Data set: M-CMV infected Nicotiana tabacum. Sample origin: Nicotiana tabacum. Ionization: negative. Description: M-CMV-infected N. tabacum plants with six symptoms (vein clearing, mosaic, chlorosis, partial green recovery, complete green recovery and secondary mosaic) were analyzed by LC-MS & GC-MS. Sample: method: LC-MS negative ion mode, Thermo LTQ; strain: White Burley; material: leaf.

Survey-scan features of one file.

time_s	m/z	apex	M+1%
347	233.4	3.5e3	-
347	636.2	3.0e3	-
347	170.2	2.5e3	-
347	692.4	2.4e3	-
347	895.8	2.3e3	-
347	839.9	2.2e3	-
347	610.9	2.1e3	-
347	577.7	1.7e3	-
347	926.7	1.5e3	-
347	966.4	1.3e3	-
348	703.5	6.4e3	-
348	679.4	5.3e3	-
348	372.7	4.7e3	-
348	680.7	4.6e3	-
348	802.2	4.4e3	-
348	425.5	4.2e3	34
348	955.6	4.0e3	-
348	259.4	3.6e3	-
348	441.2	3.2e3	-
348	491.3	3.0e3	-
348	770.5	2.3e3	69
348	825.6	2.2e3	-
348	828.7	2.0e3	-
348	920.1	1.8e3	-
348	609.5	1.7e3	-
348	607.6	1.6e3	-
348	493.5	1.4e3	-
348	731.7	6.1e3	-
348	707.6	5.8e3	-
348	708.7	4.8e3	-
348	851.5	3.0e3	-
348	692.8	2.5e3	-
348	813.5	2.2e3	-
348	696.0	2.0e3	-
348	441.6	1.9e3	-
348	489.4	1.8e3	-
348	587.5	1.4e3	-
348	200.2	1.1e3	-
349	842.6	3.9e3	-
349	226.6	3.5e3	-
349	478.5	3.4e3	-
349	957.1	2.3e3	-
349	474.5	2.3e3	-
349	686.7	2.2e3	-
349	243.1	2.0e3	-
349	612.6	1.7e3	-
349	687.6	1.6e3	-
349	424.5	1.5e3	-
349	335.5	1.2e3	-
349	872.3	7.2e3	-
349	869.7	6.3e3	-
349	349.5	5.6e3	-
349	678.7	3.8e3	-
349	172.4	3.6e3	-
349	823.5	3.4e3	-
349	205.2	3.0e3	-
349	820.8	2.8e3	-
349	954.7	2.7e3	-
349	811.7	2.6e3	71
349	623.5	2.4e3	-
349	521.6	2.4e3	-
349	651.3	2.3e3	-
349	294.3	2.0e3	-
350	389.2	4.2e3	-
350	647.8	4.1e3	-
350	753.6	3.6e3	-
350	451.4	3.5e3	-
350	690.6	3.5e3	-
350	553.5	3.2e3	-
350	912.7	3.2e3	-
350	130.2	2.6e3	-
350	657.6	2.6e3	-
350	710.6	2.6e3	-
350	944.1	2.4e3	-
350	470.4	2.0e3	-
350	469.4	1.8e3	-
350	796.9	1.7e3	-
350	905.7	1.6e3	-
350	788.9	5.8e3	-
350	385.5	4.9e3	41
350	909.5	4.5e3	-
350	479.5	3.6e3	-
350	976.1	3.4e3	-
350	728.6	3.3e3	-
350	809.7	2.8e3	-
350	462.5	2.6e3	-
350	265.3	2.4e3	-
350	783.7	2.4e3	-
350	907.8	2.3e3	-
350	784.8	2.1e3	-
350	826.5	2.1e3	-
350	555.5	1.8e3	-
350	189.2	1.7e3	-
350	413.5	1.6e3	-
350	540.8	1.5e3	-
350	917.8	6.1e3	68
350	729.7	4.3e3	57
350	741.7	4.2e3	-
350	727.6	4.0e3	-
350	114.1	3.1e3	-
